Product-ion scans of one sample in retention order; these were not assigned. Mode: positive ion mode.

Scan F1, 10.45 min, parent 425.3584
m/e | Rel. Int.
80.9451 | 7
105.0366 | 9
129.0583 | 8
138.1438 | 9
149.0974 | 9
161.0989 | 7
165.0970 | 10
170.9950 | 8
174.9943 | 11
183.0396 | 8
189.0069 | 7
196.0977 | 7
198.9996 | 9
212.1111 | 8
215.1792 | 7
225.1147 | 7
229.0475 | 9
249.0471 | 7
254.1646 | 9
255.0461 | 8
256.9479 | 8
275.8002 | 8
294.1289 | 9
295.1354 | 9
298.1927 | 7
319.2143 | 9
320.9177 | 8
337.1854 | 10
356.2150 | 12
367.2081 | 9
367.2386 | 8
371.2147 | 7
381.2537 | 8
382.1631 | 8
385.2235 | 14
425.3600 | 100

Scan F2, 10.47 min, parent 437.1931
m/e | Rel. Int.
76.9294 | 50
123.1105 | 55
131.0076 | 49
139.9957 | 60
177.0097 | 73
187.0006 | 54
187.0223 | 63
187.0984 | 48
190.9106 | 48
194.0959 | 59
203.1425 | 60
211.0961 | 46
224.0482 | 60
225.8788 | 51
235.1433 | 49
247.0936 | 76
270.3117 | 58
298.3438 | 76
301.1278 | 47
305.2500 | 49
306.2212 | 75
307.1282 | 47
307.2197 | 100
310.1839 | 48
336.2298 | 50
350.1744 | 74
353.2050 | 49
364.2631 | 95
366.2697 | 53
378.2331 | 47
390.2491 | 49
393.2510 | 58
407.1763 | 59
419.2412 | 51
434.2324 | 49
435.3805 | 57

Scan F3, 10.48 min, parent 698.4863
m/e | Rel. Int.
115.1152 | 6
117.0941 | 8
117.1136 | 6
149.1240 | 6
170.9664 | 6
173.1505 | 11
176.1459 | 6
181.9413 | 6
185.1324 | 6
188.1085 | 6
190.9001 | 7
191.9041 | 7
205.0236 | 6
213.0268 | 6
214.1596 | 8
232.1535 | 7
255.1540 | 7
262.2536 | 12
291.2078 | 7
313.1942 | 7
321.2373 | 11
343.2421 | 6
343.2716 | 6
357.2097 | 10
372.0998 | 7
440.2383 | 7
443.3048 | 7
471.1543 | 7
473.1454 | 7
482.0898 | 6
533.9863 | 7
567.9538 | 7
596.4992 | 7
625.5953 | 7
696.6003 | 6
698.4865 | 100

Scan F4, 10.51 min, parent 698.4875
m/e | Rel. Int.
114.1341 | 6
115.1144 | 6
119.0868 | 7
135.0890 | 7
139.0682 | 7
190.9053 | 5
210.1902 | 6
213.1138 | 6
218.0696 | 5
219.0334 | 6
250.2625 | 5
267.1119 | 5
300.8070 | 6
315.2949 | 5
317.9982 | 5
319.0118 | 7
321.2383 | 6
327.2333 | 5
330.1234 | 5
351.2552 | 8
363.2914 | 5
373.2282 | 6
383.1701 | 6
393.1327 | 6
395.1689 | 5
428.2968 | 5
469.3008 | 6
503.3423 | 6
526.2290 | 5
540.5333 | 6
583.3866 | 6
607.4870 | 5
645.2060 | 6
661.3158 | 6
677.7071 | 6
698.4864 | 100

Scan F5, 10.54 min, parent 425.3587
m/e | Rel. Int.
110.9501 | 8
119.0836 | 8
129.1261 | 7
133.0977 | 9
135.1209 | 8
157.1049 | 7
158.9891 | 8
163.1540 | 7
167.0118 | 7
167.0900 | 7
170.9955 | 7
174.9898 | 7
176.9847 | 7
177.1340 | 7
181.9816 | 7
191.0012 | 9
201.0696 | 6
207.0752 | 6
209.0162 | 7
211.1482 | 7
229.1980 | 6
243.0514 | 9
247.1592 | 7
252.1529 | 7
267.1152 | 10
269.1202 | 7
281.1006 | 7
301.1420 | 7
343.1944 | 9
355.1391 | 7
359.1510 | 8
359.2188 | 7
377.2557 | 11
423.2720 | 7
423.3377 | 13
425.3565 | 100

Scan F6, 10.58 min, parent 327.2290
m/e | Rel. Int.
71.9986 | 4
74.9392 | 4
77.0394 | 4
94.0749 | 6
109.0841 | 4
114.0938 | 4
115.9677 | 4
126.9676 | 5
147.0806 | 5
162.1296 | 6
173.1383 | 5
182.0674 | 4
184.9843 | 4
188.1113 | 4
202.8804 | 4
204.9924 | 4
210.8901 | 6
212.1458 | 4
215.8839 | 4
215.9029 | 8
217.1314 | 4
220.8694 | 6
228.8950 | 4
229.8605 | 4
232.8679 | 4
240.8670 | 4
243.8833 | 4
247.2405 | 5
268.1331 | 4
283.2108 | 4
285.3087 | 5
298.2065 | 4
301.7802 | 4
304.2888 | 4
325.2135 | 13
327.2303 | 100

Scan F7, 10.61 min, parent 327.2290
m/e | Rel. Int.
85.0537 | 5
91.0609 | 6
97.0635 | 6
100.9557 | 5
115.9634 | 5
116.9781 | 11
130.1286 | 5
141.0702 | 5
166.0971 | 5
171.1175 | 5
185.0999 | 6
190.8995 | 5
194.8693 | 5
210.8857 | 5
212.8847 | 5
215.8851 | 8
216.8903 | 5
217.9052 | 5
230.8842 | 6
233.8617 | 5
233.9069 | 10
237.8914 | 5
238.8827 | 5
243.8824 | 5
244.0226 | 5
245.8757 | 5
245.9481 | 5
247.2372 | 6
253.9140 | 5
269.1625 | 6
302.8929 | 5
313.2722 | 6
322.0723 | 7
324.9539 | 5
325.2134 | 22
327.2278 | 100

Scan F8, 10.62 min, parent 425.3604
m/e | Rel. Int.
118.9810 | 11
119.9877 | 10
124.0850 | 12
126.9802 | 10
132.9922 | 10
139.9957 | 11
142.9948 | 11
155.0105 | 15
156.9828 | 13
158.9951 | 10
160.9913 | 20
165.0240 | 11
166.1842 | 11
170.9974 | 16
172.9918 | 19
175.0160 | 15
175.9929 | 10
176.9779 | 20
181.9547 | 12
183.0127 | 11
187.0141 | 12
190.1258 | 10
191.0176 | 13
195.0685 | 11
201.1203 | 11
211.0874 | 10
214.0463 | 10
227.0333 | 11
233.0832 | 10
256.0851 | 12
285.1273 | 10
341.1998 | 13
384.2175 | 11
396.2128 | 10
397.1154 | 10
425.3585 | 100

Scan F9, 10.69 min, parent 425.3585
m/e | Rel. Int.
95.0859 | 13
100.9678 | 12
116.9751 | 19
123.1149 | 11
125.9832 | 10
126.9937 | 13
130.9995 | 12
132.0106 | 11
140.9876 | 13
142.9949 | 11
145.0149 | 17
147.0824 | 12
158.9991 | 25
170.9937 | 16
172.9832 | 17
174.9942 | 27
177.0124 | 12
181.0534 | 10
187.0056 | 11
189.0123 | 16
192.0052 | 10
201.0422 | 23
203.0350 | 10
205.0071 | 10
209.0876 | 18
213.0153 | 13
217.0230 | 10
241.0876 | 10
259.2088 | 11
341.1896 | 24
344.1893 | 10
359.2126 | 10
360.2113 | 11
361.2150 | 10
362.2050 | 14
425.3594 | 100

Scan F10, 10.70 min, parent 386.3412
m/e | Rel. Int.
91.0591 | 4
93.0655 | 6
97.0282 | 6
103.0765 | 8
109.1020 | 12
111.1176 | 6
123.1171 | 6
135.1136 | 6
139.1057 | 6
162.1451 | 5
167.1055 | 5
167.1286 | 5
168.0653 | 5
174.0733 | 6
193.1389 | 5
199.0005 | 5
201.1683 | 5
203.1438 | 5
219.2071 | 5
231.1703 | 4
237.0645 | 5
243.0700 | 5
255.0133 | 6
260.1762 | 5
265.2475 | 5
272.2236 | 5
285.0454 | 5
289.2472 | 5
301.2244 | 5
321.0502 | 5
322.3222 | 5
329.2213 | 5
338.3325 | 7
371.3135 | 6
384.2917 | 5
386.3408 | 100

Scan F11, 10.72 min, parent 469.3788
m/e | Rel. Int.
82.0829 | 5
106.0679 | 5
130.0765 | 5
140.0004 | 4
153.0724 | 4
154.0035 | 4
155.0787 | 4
157.0301 | 5
168.0987 | 4
169.0329 | 4
170.8702 | 4
174.0220 | 5
174.9844 | 4
185.0107 | 4
198.9976 | 5
203.0204 | 4
203.0842 | 6
208.1635 | 4
211.1539 | 4
219.1187 | 4
272.0399 | 5
274.1323 | 4
277.1354 | 4
287.1735 | 22
288.1839 | 6
305.1767 | 4
307.2989 | 4
343.1883 | 7
391.0151 | 5
427.2768 | 4
444.0710 | 4
466.5139 | 4
466.5204 | 6
467.3605 | 6
467.4012 | 4
469.3807 | 100

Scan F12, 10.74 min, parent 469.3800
m/e | Rel. Int.
84.0448 | 7
113.0917 | 6
130.9985 | 5
132.9966 | 5
137.1294 | 5
140.9923 | 7
141.0725 | 5
145.0213 | 6
145.8939 | 6
151.1064 | 5
168.0369 | 6
169.0148 | 7
169.0407 | 5
169.9724 | 5
170.9975 | 5
172.1327 | 5
181.0629 | 6
215.0381 | 5
225.0997 | 6
243.0978 | 6
249.1087 | 5
261.1742 | 5
270.2397 | 5
273.1360 | 6
279.1011 | 5
286.0208 | 5
286.1654 | 8
287.1721 | 23
290.7974 | 6
310.1103 | 6
338.2008 | 5
339.1479 | 5
341.1769 | 5
351.1198 | 5
423.1287 | 5
469.3838 | 100

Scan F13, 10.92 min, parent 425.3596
m/e | Rel. Int.
141.0193 | 21
143.9534 | 16
144.9867 | 13
155.0331 | 20
158.9766 | 25
158.9991 | 20
160.9879 | 14
167.0436 | 13
170.9943 | 31
171.0341 | 21
173.0113 | 28
174.0098 | 13
174.9914 | 42
176.9886 | 19
178.9988 | 13
182.9913 | 14
184.9801 | 17
185.0110 | 39
189.0087 | 26
193.0251 | 19
195.0666 | 14
197.0612 | 15
199.0288 | 39
200.9993 | 15
201.0203 | 17
209.0827 | 22
213.0439 | 25
227.0635 | 13
271.2408 | 13
339.1761 | 17
342.2035 | 21
344.1944 | 18
359.2088 | 26
361.2018 | 14
423.2437 | 13
425.3604 | 100

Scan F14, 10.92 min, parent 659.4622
m/e | Rel. Int.
133.0823 | 4
139.0753 | 4
145.0645 | 4
165.0925 | 3
167.0413 | 3
176.9675 | 3
184.8892 | 4
207.1783 | 4
212.1344 | 3
217.1198 | 4
230.0475 | 3
234.0474 | 3
245.1124 | 4
247.2084 | 3
323.2188 | 3
329.6652 | 3
333.0338 | 4
340.9263 | 3
352.2421 | 3
363.1970 | 3
372.8943 | 3
406.2706 | 3
419.2538 | 9
419.3514 | 4
423.8286 | 4
456.3401 | 4
491.2700 | 4
536.4608 | 3
539.1483 | 4
543.0369 | 4
591.4603 | 5
596.2521 | 3
605.3534 | 4
656.5446 | 4
657.4385 | 4
659.4618 | 100

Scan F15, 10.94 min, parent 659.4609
m/e | Rel. Int.
113.1299 | 5
115.9635 | 5
141.9784 | 5
148.1306 | 4
161.0838 | 4
163.0780 | 5
163.1110 | 4
177.0760 | 5
191.9007 | 4
203.1496 | 5
211.1392 | 4
212.1402 | 5
225.2222 | 5
237.1226 | 4
282.1883 | 6
285.0337 | 4
291.2294 | 12
307.2121 | 4
341.9180 | 4
345.0789 | 4
353.8407 | 5
363.1857 | 4
366.2378 | 4
383.0577 | 4
406.3307 | 4
411.9677 | 4
415.2503 | 4
419.2567 | 8
420.2882 | 4
442.3725 | 4
448.3543 | 4
453.2542 | 4
491.2758 | 4
500.7507 | 5
521.1440 | 4
659.4633 | 100

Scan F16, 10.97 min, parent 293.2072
m/e | Rel. Int.
52.9583 | 11
96.0791 | 11
115.9644 | 100
117.9593 | 45
119.9558 | 13
127.9678 | 8
133.0634 | 9
133.9743 | 40
138.0623 | 9
140.9877 | 12
141.0727 | 9
147.0031 | 7
149.0126 | 9
149.1073 | 14
151.9851 | 10
154.1369 | 9
167.0491 | 8
175.1136 | 12
177.1607 | 8
179.0654 | 9
180.0989 | 8
186.0911 | 10
187.9645 | 8
193.8885 | 9
201.1572 | 8
209.1946 | 11
211.9500 | 19
213.9373 | 7
216.8805 | 8
222.1069 | 9
228.8884 | 7
229.9556 | 10
232.0539 | 10
247.9695 | 7
264.2061 | 8
267.1447 | 10

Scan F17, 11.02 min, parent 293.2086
m/e | Rel. Int.
80.9291 | 8
102.1317 | 8
111.0801 | 11
115.9650 | 100
116.9718 | 17
117.9602 | 65
118.9618 | 8
119.9572 | 25
125.9585 | 7
126.9715 | 12
133.1025 | 7
133.9778 | 10
135.9752 | 7
137.0661 | 15
137.0878 | 7
139.0075 | 11
139.9912 | 8
141.1460 | 9
147.0103 | 8
149.1340 | 7
155.1207 | 8
156.9980 | 13
190.1618 | 10
199.1045 | 9
209.0050 | 8
211.9486 | 28
217.0438 | 7
223.1034 | 9
229.9633 | 19
230.9682 | 7
231.9498 | 11
236.8598 | 7
249.8858 | 7
277.1756 | 11
291.2015 | 7
291.2642 | 8

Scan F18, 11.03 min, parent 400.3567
m/e | Rel. Int.
100.9739 | 6
106.9707 | 6
115.9652 | 14
116.9697 | 8
117.9611 | 15
119.0860 | 6
121.9555 | 6
133.9719 | 7
143.9726 | 11
145.9854 | 6
147.1236 | 7
151.1067 | 8
155.0811 | 7
156.9806 | 7
158.0158 | 7
158.9993 | 6
161.9647 | 6
170.9967 | 7
175.9906 | 6
190.9026 | 6
193.1294 | 7
199.1466 | 6
204.0261 | 6
206.9353 | 6
211.1369 | 6
216.0434 | 7
241.0680 | 7
268.1855 | 7
271.0561 | 7
287.2278 | 7
290.9200 | 7
321.8518 | 6
334.0433 | 6
334.9594 | 7
398.2256 | 6
400.3578 | 100

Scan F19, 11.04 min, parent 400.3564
m/e | Rel. Int.
56.9120 | 6
91.0516 | 5
99.0933 | 6
99.9479 | 7
115.9638 | 6
116.9656 | 6
117.9596 | 11
119.9582 | 7
126.9704 | 6
129.9724 | 7
131.9728 | 9
132.9626 | 6
138.0506 | 6
149.9824 | 12
153.0948 | 6
157.0139 | 7
159.9720 | 6
160.9919 | 6
162.9715 | 6
167.0105 | 7
171.0550 | 6
173.9894 | 7
186.9846 | 6
190.9020 | 10
193.1157 | 9
195.1167 | 6
197.0509 | 7
214.1020 | 6
227.0188 | 6
231.1404 | 7
233.1260 | 10
286.2231 | 7
313.9345 | 6
331.0528 | 6
373.9651 | 7
400.3567 | 100

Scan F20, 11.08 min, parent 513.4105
m/e | Rel. Int.
101.0697 | 8
122.1069 | 9
134.9710 | 7
151.1113 | 8
153.1538 | 10
163.1465 | 9
167.0157 | 10
181.9526 | 10
187.0007 | 7
199.0764 | 9
211.1472 | 14
212.9632 | 8
220.0350 | 9
237.1657 | 9
247.0969 | 11
256.2644 | 23
257.2733 | 9
283.2635 | 16
284.2674 | 9
285.2620 | 8
290.8145 | 10
299.2030 | 7
300.9729 | 9
301.1453 | 8
305.1912 | 8
311.2971 | 9
312.3022 | 11
324.1629 | 8
325.2124 | 12
342.9847 | 8
344.2375 | 7
346.2134 | 9
374.2544 | 8
471.3058 | 8
511.4160 | 8
513.4117 | 100

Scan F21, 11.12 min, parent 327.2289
m/e | Rel. Int.
95.0784 | 6
98.9612 | 7
98.9844 | 6
115.9646 | 12
116.9706 | 8
126.9684 | 14
158.0134 | 6
158.9969 | 6
160.9983 | 6
162.9259 | 7
171.0369 | 6
174.8634 | 7
192.8755 | 17
199.8950 | 6
215.8899 | 15
216.8905 | 13
217.8828 | 15
220.8678 | 25
221.8763 | 7
222.8664 | 9
228.8922 | 15
230.8671 | 14
233.8520 | 6
233.9041 | 15
235.8985 | 20
236.8938 | 8
238.8764 | 14
240.8800 | 11
243.8829 | 10
244.8764 | 7
245.8795 | 6
261.8928 | 8
263.8929 | 7
284.2882 | 6
325.2119 | 13
327.2296 | 100

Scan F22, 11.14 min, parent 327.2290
m/e | Rel. Int.
81.0705 | 7
95.0842 | 6
115.9644 | 22
116.9704 | 10
117.9571 | 11
118.9677 | 13
126.9660 | 8
128.9660 | 6
131.0011 | 6
171.0265 | 7
174.9889 | 7
192.8743 | 7
194.8702 | 8
202.8642 | 9
210.8840 | 7
212.8822 | 12
215.8866 | 16
217.8862 | 11
220.8716 | 6
228.8977 | 10
230.8657 | 12
231.8676 | 7
233.8349 | 6
233.9005 | 24
234.9031 | 9
235.8955 | 7
237.8949 | 7
238.8800 | 7
240.8723 | 9
246.9015 | 6
256.8773 | 7
261.8939 | 15
263.8875 | 7
298.1761 | 6
325.2158 | 19
327.2278 | 100

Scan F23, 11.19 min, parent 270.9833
m/e | Rel. Int.
76.9365 | 10
105.0694 | 18
115.9644 | 100
116.9697 | 21
117.9606 | 36
119.0882 | 21
119.9508 | 17
126.9677 | 12
127.9567 | 11
129.9745 | 13
131.0056 | 11
131.0853 | 16
133.9294 | 15
133.9770 | 13
135.9706 | 11
145.1013 | 14
147.0803 | 12
148.0848 | 10
150.1066 | 13
150.9651 | 15
152.0710 | 12
156.0729 | 13
158.1108 | 12
158.9743 | 11
186.2198 | 12
192.9901 | 14
193.1780 | 13
200.1128 | 11
201.1292 | 13
205.1550 | 13
214.1399 | 12
227.2601 | 13
229.9694 | 10
234.0659 | 12
237.1445 | 14
255.1863 | 13

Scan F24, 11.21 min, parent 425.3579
m/e | Rel. Int.
98.9760 | 19
116.9742 | 19
131.0007 | 16
140.9989 | 16
142.9982 | 17
145.0097 | 16
153.0211 | 13
157.0235 | 12
158.9943 | 32
159.0286 | 12
160.0034 | 12
168.9816 | 17
169.0322 | 13
170.9937 | 28
173.0071 | 27
174.9909 | 27
176.0671 | 13
176.9876 | 13
181.0521 | 13
183.0422 | 16
184.9892 | 18
185.0132 | 23
185.0445 | 13
187.0093 | 20
187.0284 | 25
189.0050 | 24
199.0255 | 13
200.9953 | 15
213.0401 | 13
225.0389 | 12
271.1108 | 12
288.1668 | 14
341.1992 | 28
343.2005 | 19
359.2070 | 22
425.3596 | 100

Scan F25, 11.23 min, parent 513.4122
m/e | Rel. Int.
102.0875 | 10
107.0900 | 11
118.9732 | 11
128.0106 | 9
133.9914 | 10
145.0646 | 9
153.8607 | 11
154.0975 | 11
160.0085 | 14
169.0978 | 13
188.0352 | 10
215.1357 | 10
233.1271 | 16
256.2671 | 10
257.2698 | 15
261.2453 | 9
263.0862 | 10
283.2625 | 28
284.2673 | 17
298.1142 | 9
299.1550 | 9
301.1179 | 9
311.1848 | 11
329.2325 | 14
334.1523 | 10
341.3010 | 12
351.2433 | 10
355.2182 | 9
361.7970 | 9
407.1287 | 9
453.3179 | 10
453.3560 | 12
464.6625 | 11
510.2118 | 10
511.1596 | 10
513.4100 | 100

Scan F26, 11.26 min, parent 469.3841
m/e | Rel. Int.
104.9756 | 7
155.0316 | 7
164.9874 | 7
167.0314 | 8
170.9934 | 17
181.9524 | 7
183.0453 | 9
185.0083 | 18
187.0061 | 8
188.9977 | 8
190.0056 | 8
191.0036 | 18
193.0232 | 9
193.0622 | 8
212.0593 | 9
215.0424 | 9
216.0405 | 9
253.1200 | 10
255.0560 | 9
255.0846 | 8
269.1214 | 8
290.9573 | 8
306.1436 | 8
330.8756 | 9
337.1677 | 7
338.1651 | 8
339.1860 | 9
340.1926 | 7
357.1931 | 16
363.1973 | 9
371.2152 | 8
383.9650 | 7
421.2493 | 10
427.3208 | 8
466.5321 | 10
469.3847 | 100

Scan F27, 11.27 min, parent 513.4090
m/e | Rel. Int.
109.1029 | 9
116.0685 | 7
119.0491 | 8
121.0331 | 8
143.0796 | 11
169.0152 | 8
175.0058 | 7
189.9234 | 8
194.9751 | 8
201.8571 | 7
239.1505 | 9
251.1631 | 7
256.2620 | 25
274.2725 | 7
277.1359 | 8
283.2626 | 20
284.2746 | 7
285.2719 | 7
293.1653 | 7
299.1894 | 9
311.1057 | 7
322.9153 | 8
327.1188 | 8
327.2303 | 8
339.2440 | 7
340.1122 | 7
343.2115 | 10
345.2785 | 8
360.9997 | 8
381.7830 | 7
456.0263 | 7
469.3702 | 7
469.8401 | 7
493.8582 | 7
510.3870 | 8
513.4115 | 100

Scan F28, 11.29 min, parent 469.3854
m/e | Rel. Int.
81.0686 | 8
106.9913 | 9
110.0600 | 8
153.0186 | 8
168.0371 | 7
169.0085 | 8
175.0005 | 7
175.0320 | 7
185.0110 | 10
187.0096 | 13
191.0042 | 9
199.0316 | 15
200.0368 | 7
202.0376 | 7
202.9990 | 7
205.0165 | 7
206.0213 | 8
209.0637 | 7
212.1548 | 7
213.0382 | 8
219.0191 | 8
254.2471 | 7
263.0637 | 7
269.1010 | 12
287.1606 | 8
315.9169 | 7
331.1794 | 7
339.1661 | 8
340.1892 | 9
340.9595 | 7
341.1835 | 12
385.1070 | 7
466.5197 | 8
467.3125 | 8
467.5316 | 9
469.3857 | 100

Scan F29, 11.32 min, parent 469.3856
m/e | Rel. Int.
146.9958 | 6
161.0360 | 7
162.9867 | 6
165.0206 | 6
166.9952 | 6
169.0746 | 6
176.9888 | 7
177.9925 | 6
180.9937 | 7
181.0231 | 6
182.0516 | 6
184.8894 | 6
187.0009 | 6
189.0143 | 8
199.0023 | 7
199.0229 | 7
199.0653 | 7
201.0023 | 7
212.9517 | 7
217.0321 | 7
239.0654 | 6
241.0833 | 7
248.8970 | 6
251.0655 | 8
273.0938 | 9
283.0941 | 7
293.1016 | 7
298.1336 | 6
337.1567 | 7
337.1932 | 6
340.1892 | 6
341.1778 | 11
355.2557 | 7
383.4160 | 6
439.3219 | 6
469.3870 | 100

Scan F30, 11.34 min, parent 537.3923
m/e | Rel. Int.
175.0152 | 8
178.9856 | 6
181.9631 | 7
199.0663 | 6
212.0361 | 6
239.0122 | 5
252.0428 | 6
256.9184 | 6
274.9463 | 7
281.1176 | 8
283.2565 | 6
285.1211 | 7
285.2151 | 6
301.2041 | 18
302.1570 | 7
307.0973 | 5
308.1188 | 6
312.1654 | 7
319.8329 | 6
327.2241 | 11
327.2482 | 8
330.2323 | 6
333.0050 | 6
336.8015 | 6
341.2422 | 6
343.2242 | 6
360.1995 | 8
363.7859 | 6
379.7892 | 8
414.0888 | 6
415.0764 | 6
475.2802 | 6
535.2510 | 6
535.3218 | 31
535.4488 | 6
537.3916 | 100

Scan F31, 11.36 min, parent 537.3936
m/e | Rel. Int.
101.0718 | 4
136.9714 | 3
161.1344 | 4
165.0002 | 4
171.0108 | 4
177.0046 | 4
183.0829 | 4
184.0553 | 4
184.0794 | 4
189.0135 | 3
206.9945 | 4
223.0826 | 5
227.1685 | 3
262.8606 | 5
270.9104 | 4
318.8010 | 4
321.8018 | 4
324.1308 | 4
334.0471 | 4
354.1213 | 4
379.1580 | 4
395.0734 | 5
397.7817 | 4
408.7949 | 5
416.2272 | 3
427.1829 | 5
444.0884 | 5
447.0675 | 4
471.7991 | 4
475.1674 | 4
491.3566 | 4
535.1360 | 4
535.2533 | 4
535.3214 | 13
535.4161 | 4
537.3929 | 100

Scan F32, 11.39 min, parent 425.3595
m/e | Rel. Int.
84.9549 | 19
97.0401 | 14
98.9646 | 12
116.9714 | 13
118.0600 | 12
130.9987 | 31
139.9990 | 13
153.0224 | 11
154.9956 | 12
158.9990 | 11
170.9978 | 28
172.9939 | 24
174.9908 | 23
176.9943 | 16
180.0029 | 12
181.0579 | 16
183.0514 | 21
184.9863 | 11
185.0086 | 17
187.0254 | 13
189.0055 | 22
191.0046 | 13
195.0695 | 21
197.0221 | 10
199.0025 | 24
199.0293 | 17
200.0311 | 15
201.0069 | 11
203.0176 | 13
213.1113 | 11
215.0428 | 10
232.1690 | 10
243.0889 | 17
341.2020 | 24
343.1892 | 17
425.3592 | 100

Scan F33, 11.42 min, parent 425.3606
m/e | Rel. Int.
116.9817 | 14
126.9682 | 17
131.0033 | 18
141.0199 | 16
142.9814 | 18
160.9906 | 17
167.0103 | 18
167.0357 | 19
169.0006 | 20
169.0320 | 17
170.9937 | 32
173.0082 | 24
174.9955 | 54
179.0363 | 14
184.0040 | 13
185.0133 | 29
187.0032 | 21
187.0244 | 19
189.0048 | 34
189.1681 | 13
191.0001 | 27
199.0008 | 17
199.0266 | 17
200.9969 | 13
201.0390 | 22
207.0612 | 16
213.0458 | 29
223.1064 | 14
255.0712 | 15
257.0791 | 15
261.0751 | 15
295.1632 | 14
331.2555 | 14
341.1978 | 19
379.2473 | 14
425.3585 | 100

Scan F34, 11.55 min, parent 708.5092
m/e | Rel. Int.
121.0768 | 8
140.0698 | 6
155.0861 | 6
159.9733 | 5
163.0806 | 5
163.1136 | 6
185.1084 | 6
205.1029 | 9
245.0796 | 6
273.2219 | 5
364.1700 | 8
373.2394 | 6
383.1335 | 9
403.0680 | 6
439.2060 | 15
440.2119 | 8
478.2707 | 5
495.2651 | 72
496.2697 | 25
496.9951 | 5
497.2673 | 8
546.2799 | 5
551.3268 | 100
552.3295 | 46
553.3310 | 16
607.3860 | 84
608.3873 | 42
609.3856 | 13
610.3918 | 7
621.5262 | 5
663.4528 | 55
664.4587 | 40
665.4670 | 20
686.8514 | 5
688.4744 | 7
706.4602 | 9

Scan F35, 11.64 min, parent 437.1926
m/e | Rel. Int.
93.0675 | 7
130.9783 | 6
137.1367 | 8
140.9808 | 6
141.9951 | 6
152.9941 | 6
171.0291 | 10
174.9856 | 10
177.0047 | 9
181.1008 | 10
184.9732 | 8
184.9949 | 8
187.0306 | 6
196.0647 | 8
198.1045 | 7
199.0175 | 7
200.0031 | 6
201.0059 | 6
217.1962 | 7
219.0545 | 9
224.9958 | 10
245.0641 | 7
253.0253 | 8
255.0653 | 9
266.1776 | 7
269.1108 | 7
271.1364 | 7
277.0731 | 10
283.1812 | 7
293.0974 | 6
331.1759 | 6
333.1249 | 7
336.9196 | 6
367.2964 | 8
392.2646 | 7
437.1908 | 100

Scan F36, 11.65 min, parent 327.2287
m/e | Rel. Int.
140.9901 | 7
156.1424 | 8
158.9617 | 14
174.8743 | 7
174.9952 | 8
184.9813 | 7
192.8691 | 12
194.8689 | 9
202.0915 | 8
202.8697 | 16
203.8898 | 9
204.8617 | 12
210.8848 | 13
213.1200 | 7
215.8875 | 36
215.9265 | 9
220.8663 | 15
220.8940 | 9
222.8656 | 11
223.1776 | 8
223.8671 | 8
230.8673 | 18
233.9001 | 10
235.8948 | 17
236.8916 | 10
238.8732 | 21
243.8841 | 15
244.8856 | 8
245.8811 | 10
253.9032 | 13
256.2605 | 10
256.8906 | 11
263.8918 | 12
325.2079 | 30
325.2502 | 9
327.2294 | 100

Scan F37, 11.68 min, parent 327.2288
m/e | Rel. Int.
81.0078 | 7
115.9660 | 19
116.9706 | 15
117.9607 | 12
118.9691 | 14
126.9715 | 8
128.9659 | 12
174.9926 | 7
192.8747 | 21
194.8785 | 9
212.8804 | 12
214.8792 | 12
215.8907 | 22
216.9017 | 7
216.9412 | 8
217.8891 | 17
220.8682 | 9
221.8848 | 7
222.8669 | 10
228.8949 | 10
230.8673 | 7
230.8895 | 10
233.9003 | 34
235.8986 | 16
238.8772 | 15
243.8842 | 16
243.9326 | 7
245.0356 | 7
245.8788 | 12
247.8788 | 8
256.8888 | 9
263.8875 | 8
270.1519 | 7
283.2078 | 10
325.2086 | 18
327.2284 | 100

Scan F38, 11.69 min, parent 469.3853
m/e | Rel. Int.
137.0877 | 7
149.1315 | 7
156.9786 | 7
158.0358 | 8
158.9943 | 7
171.0030 | 16
173.0125 | 9
179.0388 | 8
182.0583 | 7
199.0257 | 14
201.0203 | 12
213.0097 | 7
213.0561 | 7
217.0435 | 7
226.0045 | 7
232.0660 | 8
233.1210 | 7
255.0908 | 7
259.7278 | 7
296.3082 | 8
298.3579 | 8
301.0971 | 8
312.1478 | 7
315.1930 | 7
337.1682 | 7
339.1524 | 9
339.1950 | 21
343.1974 | 7
361.2036 | 8
375.2589 | 8
381.0453 | 9
407.2049 | 10
466.5305 | 12
467.1982 | 8
467.3056 | 7
469.3834 | 100

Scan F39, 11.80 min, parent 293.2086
m/e | Rel. Int.
74.9340 | 9
95.0899 | 8
98.9626 | 14
106.9336 | 10
110.9732 | 9
115.9648 | 100
116.9714 | 10
117.9585 | 58
118.9730 | 7
119.9537 | 27
133.9752 | 17
135.0796 | 9
135.9759 | 10
137.0714 | 8
145.9733 | 10
151.0822 | 8
151.1227 | 11
151.9998 | 9
153.9888 | 8
157.0178 | 7
158.9566 | 16
171.1199 | 9
193.8801 | 7
198.8717 | 7
201.1600 | 8
211.9468 | 20
229.9553 | 14
233.1603 | 10
236.9208 | 8
241.2020 | 8
245.1852 | 7
247.2080 | 7
247.9667 | 10
248.9783 | 7
275.1011 | 11
291.2709 | 7

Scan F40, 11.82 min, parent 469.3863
m/e | Rel. Int.
47.9021 | 10
53.0248 | 11
132.9947 | 11
140.0705 | 15
142.9940 | 9
146.0184 | 9
146.9163 | 9
151.1091 | 12
153.0235 | 10
159.0143 | 11
167.0351 | 9
170.9998 | 9
173.0365 | 9
177.0096 | 9
181.0588 | 11
183.1206 | 9
184.9825 | 10
187.0151 | 11
188.9959 | 10
202.9854 | 11
213.0392 | 11
225.1030 | 21
231.0920 | 10
235.0888 | 9
255.0909 | 10
258.8892 | 9
279.0850 | 9
336.0590 | 11
339.1814 | 14
347.1981 | 11
358.1802 | 10
379.2277 | 10
399.3096 | 9
409.1085 | 9
421.2507 | 10
469.3846 | 100

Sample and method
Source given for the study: environmental samples
Instrument: maXis
Study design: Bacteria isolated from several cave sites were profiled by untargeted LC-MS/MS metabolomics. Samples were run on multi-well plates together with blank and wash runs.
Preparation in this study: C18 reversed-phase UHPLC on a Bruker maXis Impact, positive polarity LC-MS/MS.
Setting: cave
Material: bacterial isolate
Data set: Cave Bacteria Metabolic Profiling
Accession: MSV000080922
